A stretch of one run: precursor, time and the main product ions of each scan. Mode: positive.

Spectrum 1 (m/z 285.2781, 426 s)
m_z = { 108.0890, 131.0855, 145.0569, 159.0678, 172.0788, 175.0628, 176.0697, 186.0531, 187.1474, 188.0729, 198.0933, 200.0661, 202.0744, 213.8295 };
relInt = { 130, 160, 122, 151, 122, 172, 130, 1000, 147, 294, 139, 219, 151, 139 };

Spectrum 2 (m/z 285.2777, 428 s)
m_z = { 103.0724, 121.0465, 146.0628, 154.0671, 167.1836, 168.0749, 175.0636, 183.0714, 186.0525, 187.0570, 188.0640, 198.0892, 202.0884, 268.1766 };
relInt = { 157, 124, 172, 142, 106, 99, 285, 164, 1000, 113, 117, 168, 245, 135 };

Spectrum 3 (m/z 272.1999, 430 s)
m_z = { 81.0580, 146.0643, 159.0705, 168.0832, 172.0702, 173.0836, 174.0942, 175.0628, 184.0765, 185.0803, 187.0863, 190.0887, 270.1812, 272.1997 };
relInt = { 97, 91, 344, 72, 333, 158, 66, 66, 382, 260, 102, 66, 496, 1000 };

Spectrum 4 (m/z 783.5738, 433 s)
m_z = { 281.1642, 301.1354, 312.1857, 314.2021, 391.2794, 392.2789, 393.2964, 394.2990, 395.3126, 413.2661, 414.2698, 415.2656, 431.2716, 710.3015 };
relInt = { 24, 64, 29, 29, 110, 54, 1000, 212, 36, 736, 211, 33, 24, 20 };

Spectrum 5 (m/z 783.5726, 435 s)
m_z = { 189.0249, 234.1440, 281.1713, 301.1441, 348.3487, 391.2784, 392.2885, 393.2948, 394.2923, 395.3003, 413.2653, 414.2655, 414.8101, 714.7598 };
relInt = { 27, 26, 37, 193, 32, 341, 75, 1000, 265, 39, 987, 328, 28, 29 };

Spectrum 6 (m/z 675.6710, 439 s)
m_z = { 95.0800, 139.1533, 163.1453, 170.1556, 184.1685, 223.2043, 226.2178, 234.2314, 296.3321, 303.3104, 321.3139, 322.3141, 338.3417, 339.3488 };
relInt = { 80, 89, 84, 137, 102, 84, 164, 175, 116, 148, 305, 155, 1000, 235 };

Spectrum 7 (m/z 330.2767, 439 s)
m_z = { 149.1309, 230.1521, 274.1913, 314.2542, 315.2511, 316.2531, 327.2266, 328.2641, 330.2774 };
relInt = { 76, 139, 110, 173, 127, 54, 76, 45, 1000 };

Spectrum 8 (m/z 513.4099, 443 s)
m_z = { 147.1140, 158.0726, 181.8920, 191.1802, 219.2038, 229.1863, 257.1754, 289.1888, 339.1895, 366.2878, 426.3282, 498.3799, 510.3051, 513.4097 };
relInt = { 117, 89, 91, 79, 51, 76, 89, 127, 69, 69, 69, 51, 56, 1000 };

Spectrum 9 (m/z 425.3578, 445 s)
m_z = { 203.9266, 209.9784, 233.2271, 251.1689, 291.6972, 318.2050, 321.0539, 354.2250, 407.2802, 423.3243, 425.3552 };
relInt = { 48, 67, 55, 59, 57, 55, 59, 52, 64, 161, 1000 };

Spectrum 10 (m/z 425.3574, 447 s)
m_z = { 172.0643, 175.1465, 191.1353, 337.2070, 338.2260, 361.2047, 393.2704, 394.2990, 407.2903, 408.2961, 409.3112, 422.3295, 423.3226, 425.3528 };
relInt = { 25, 26, 27, 31, 30, 31, 65, 22, 171, 36, 26, 25, 1000, 358 };

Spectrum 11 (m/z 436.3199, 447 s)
m_z = { 100.0722, 263.2302, 324.2011, 325.2012, 337.2113, 351.2198, 378.2273, 380.2473, 381.2726, 404.2973, 406.2932, 420.2809, 422.2776, 436.3177 };
relInt = { 22, 18, 33, 19, 20, 22, 19, 108, 25, 19, 21, 33, 22, 1000 };

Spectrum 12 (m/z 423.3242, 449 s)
m_z = { 121.0954, 147.1135, 155.0494, 170.0886, 336.2131, 354.2609, 365.2260, 372.3500, 391.2723, 392.2643, 407.2902, 408.2929, 421.3277, 423.3226 };
relInt = { 19, 19, 17, 17, 16, 17, 16, 15, 41, 16, 150, 22, 28, 1000 };

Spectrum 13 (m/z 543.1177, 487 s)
m_z = { 161.1322, 177.1603, 189.1581, 229.2050, 260.1580, 286.1785, 345.3561, 483.4513, 541.1166, 541.4569, 543.1202 };
relInt = { 97, 66, 97, 63, 123, 50, 85, 76, 1000, 53, 959 };

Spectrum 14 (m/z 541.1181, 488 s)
m_z = { 157.1276, 193.1940, 274.1797, 282.0496, 284.0402, 285.0401, 300.0591, 301.0505, 329.9542, 416.0834, 487.4809, 537.4202, 539.3981, 541.1155 };
relInt = { 70, 68, 60, 67, 51, 53, 79, 107, 58, 60, 51, 63, 91, 1000 };

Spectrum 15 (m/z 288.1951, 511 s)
m_z = { 159.0674, 162.0558, 163.0554, 175.0636, 183.0656, 186.0605, 187.0606, 188.0695, 189.0650, 192.0532, 202.0830, 270.1803, 286.1811, 288.1918 };
relInt = { 164, 82, 118, 259, 64, 120, 80, 114, 93, 73, 75, 193, 627, 1000 };

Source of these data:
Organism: Pseudomonas aeruginosa
Mass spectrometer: microTOF LC
Genotype: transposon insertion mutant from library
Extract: ethyl acetate/methanol
Strain: PA14
Study: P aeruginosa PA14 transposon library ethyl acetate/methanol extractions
